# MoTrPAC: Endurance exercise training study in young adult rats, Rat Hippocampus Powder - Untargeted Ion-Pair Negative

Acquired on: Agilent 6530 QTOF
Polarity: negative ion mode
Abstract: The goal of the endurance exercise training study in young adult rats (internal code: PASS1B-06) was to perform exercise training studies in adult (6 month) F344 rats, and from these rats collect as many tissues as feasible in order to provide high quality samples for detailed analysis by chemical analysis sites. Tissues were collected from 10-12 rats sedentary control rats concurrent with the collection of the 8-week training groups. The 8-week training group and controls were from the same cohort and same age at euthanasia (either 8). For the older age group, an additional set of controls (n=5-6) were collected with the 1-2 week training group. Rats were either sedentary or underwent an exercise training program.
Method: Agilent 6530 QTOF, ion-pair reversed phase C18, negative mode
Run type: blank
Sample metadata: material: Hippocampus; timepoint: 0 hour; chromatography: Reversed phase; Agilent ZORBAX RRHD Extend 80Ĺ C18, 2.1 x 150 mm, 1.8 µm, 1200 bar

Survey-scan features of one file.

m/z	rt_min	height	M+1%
545.055	1.45	1.3e3	-
132.923	1.45	1.2e3	-
695.032	1.45	1.1e3	-
649.079	1.45	1.1e3	-
819.008	1.45	7.9e2	-
59.014	1.47	1.9e3	-
498.988	1.47	1.8e3	-
575.003	1.47	1.1e3	-
601.071	1.47	1.0e3	-
578.932	1.47	8.3e2	-
758.925	1.47	8.0e2	-
518.949	1.48	1.6e3	-
639.009	1.48	1.2e3	-
573.007	1.48	1.2e3	-
340.994	1.48	1.1e3	-
387.024	1.48	1.0e3	-
682.963	1.48	1.0e3	-
623.131	1.48	8.1e2	-
542.959	1.48	7.7e2	-
449.099	1.48	7.4e2	-
680.975	1.50	1.2e3	-
492.958	1.50	9.7e2	-
955.968	1.50	9.5e2	-
550.954	1.50	9.0e2	-
554.880	1.50	8.7e2	-
514.971	1.50	8.2e2	-
452.921	1.50	6.8e2	-
618.938	1.52	1.0e3	-
663.023	1.52	1.0e3	-
714.892	1.52	9.0e2	-
777.032	1.53	8.1e2	-
522.976	1.55	1.4e3	-
698.933	1.57	1.7e3	-
722.962	1.57	1.2e3	-
710.887	1.57	1.2e3	-
440.970	1.57	1.0e3	-
536.924	1.57	8.3e2	-
492.948	1.58	1.3e3	-
599.962	1.58	8.6e2	-
638.888	1.58	8.4e2	-
580.932	1.58	8.3e2	-
630.882	1.58	6.9e2	-
614.982	1.60	1.3e3	-
550.956	1.60	1.2e3	-
540.929	1.60	1.1e3	-
798.944	1.60	1.0e3	-
560.966	1.60	1.0e3	-
528.904	1.60	8.8e2	-
820.962	1.62	1.0e3	-
834.884	1.62	7.2e2	-
553.885	1.62	7.1e2	-
632.890	1.63	1.4e3	-
704.977	1.63	1.1e3	-
764.959	1.63	8.1e2	-
517.960	1.65	1.1e3	-
524.975	1.65	9.7e2	-
466.970	1.65	8.5e2	-
834.900	1.65	8.0e2	-
702.924	1.65	8.0e2	-
760.957	1.65	6.6e2	-
738.949	1.67	1.5e3	-
436.945	1.67	1.1e3	-
217.854	1.67	1.1e3	-
754.937	1.67	7.3e2	-
936.914	1.67	6.6e2	-
534.913	1.68	1.9e3	-
594.934	1.68	1.4e3	-
484.966	1.68	1.0e3	-
448.996	1.68	1.0e3	-
792.883	1.70	1.2e3	-
694.905	1.70	1.1e3	-
452.914	1.70	1.1e3	-
585.000	1.70	9.3e2	-
860.911	1.70	7.7e2	-
468.886	1.70	7.7e2	-
641.959	1.70	6.7e2	-
680.960	1.72	1.8e3	-
711.880	1.72	9.9e2	-
708.890	1.72	9.8e2	-
214.858	1.72	8.7e2	-
536.911	1.72	8.3e2	-
610.904	1.73	1.8e3	-
514.954	1.73	1.0e3	-
736.900	1.73	9.9e2	-
630.865	1.73	9.5e2	-
436.073	1.73	7.7e2	-
546.992	1.73	7.2e2	-
612.898	1.75	1.0e3	-
551.887	1.75	7.3e2	-
744.990	1.77	1.5e3	-
778.907	1.77	1.1e3	-
858.920	1.77	9.4e2	-
796.895	1.77	9.2e2	-
794.879	1.77	8.8e2	-
478.976	1.77	7.3e2	-
636.880	1.78	1.4e3	-
540.928	1.78	8.4e2	-
844.964	1.78	8.1e2	-
840.944	1.78	8.0e2	-
568.923	1.78	7.7e2	-
672.856	1.78	7.7e2	-
934.895	1.78	6.9e2	-
334.975	1.78	6.8e2	-
614.983	1.80	2.0e3	-
512.931	1.80	1.5e3	-
604.978	1.80	1.0e3	-
872.873	1.80	1.0e3	-
410.936	1.80	9.2e2	-
874.903	1.80	9.1e2	-
730.929	1.80	8.3e2	-
714.888	1.82	1.9e3	-
676.937	1.82	1.1e3	-
622.962	1.82	1.1e3	-
611.920	1.82	9.3e2	-
874.884	1.82	8.6e2	-
615.925	1.82	8.2e2	-
800.952	1.82	7.3e2	-
654.933	1.82	7.2e2	-
400.979	1.83	1.2e3	-
468.888	1.83	1.0e3	-
520.965	1.83	9.4e2	-
470.881	1.83	8.5e2	-
475.054	1.83	8.3e2	-
571.943	1.83	7.5e2	-
434.950	1.85	2.0e3	-
669.004	1.85	1.0e3	-
608.903	1.85	9.7e2	-
637.877	1.85	8.7e2	-
255.233	1.85	7.1e2	-
880.952	1.85	6.6e2	-
587.003	1.87	2.1e3	-
600.952	1.87	1.6e3	-
316.979	1.87	1.5e3	-
762.964	1.87	1.4e3	-
622.005	1.87	1.2e3	-
642.966	1.87	1.1e3	-
682.951	1.87	1.1e3	-
721.979	1.87	7.1e2	-
492.953	1.88	1.8e3	-
814.930	1.88	1.5e3	65
790.876	1.88	1.4e3	-
546.018	1.88	1.4e3	-
792.882	1.88	1.3e3	-
622.968	1.88	1.0e3	-
538.937	1.88	1.0e3	-
860.992	1.88	1.0e3	-
554.969	1.88	9.9e2	-
794.893	1.88	9.7e2	-
502.998	1.88	9.0e2	-
858.906	1.88	8.5e2	-
635.886	1.88	7.7e2	-
531.915	1.88	7.6e2	-
614.988	1.90	1.7e3	-
854.915	1.90	9.8e2	-
834.892	1.90	9.1e2	-
462.125	1.90	8.2e2	-
491.044	1.90	6.8e2	-
982.990	1.92	1.3e3	-
374.926	1.92	1.0e3	-
750.913	1.92	9.9e2	-
61.989	1.92	9.6e2	-
822.947	1.92	9.3e2	-
890.849	1.92	8.1e2	-
812.842	1.92	8.1e2	-
982.020	1.92	7.6e2	-
722.973	1.93	1.8e3	-
464.015	1.93	1.6e3	-
639.977	1.93	1.6e3	-
608.908	1.93	1.5e3	-
740.936	1.93	1.4e3	-
522.968	1.93	1.3e3	-
676.942	1.93	1.2e3	-
440.967	1.93	1.0e3	-
478.964	1.93	9.7e2	-
581.989	1.93	8.2e2	-
772.969	1.93	7.2e2	-
399.982	1.93	7.0e2	-
778.988	1.95	1.9e3	-
554.874	1.95	1.9e3	-
236.971	1.95	1.7e3	-
692.911	1.95	1.6e3	-
564.985	1.95	1.6e3	-
518.951	1.95	1.5e3	-
716.887	1.95	1.3e3	-
778.925	1.95	1.3e3	-
652.913	1.95	1.3e3	-
760.959	1.95	1.1e3	-
803.980	1.95	9.5e2	-
832.926	1.95	9.5e2	-
496.873	1.95	8.3e2	-
732.848	1.95	8.3e2	-
704.930	1.95	8.2e2	-
892.914	1.95	8.1e2	-
974.922	1.95	7.0e2	-
387.026	1.97	1.9e3	-
632.888	1.97	1.8e3	-
738.961	1.97	1.8e3	-
708.879	1.97	1.6e3	-
594.934	1.97	1.6e3	-
540.001	1.97	1.4e3	-
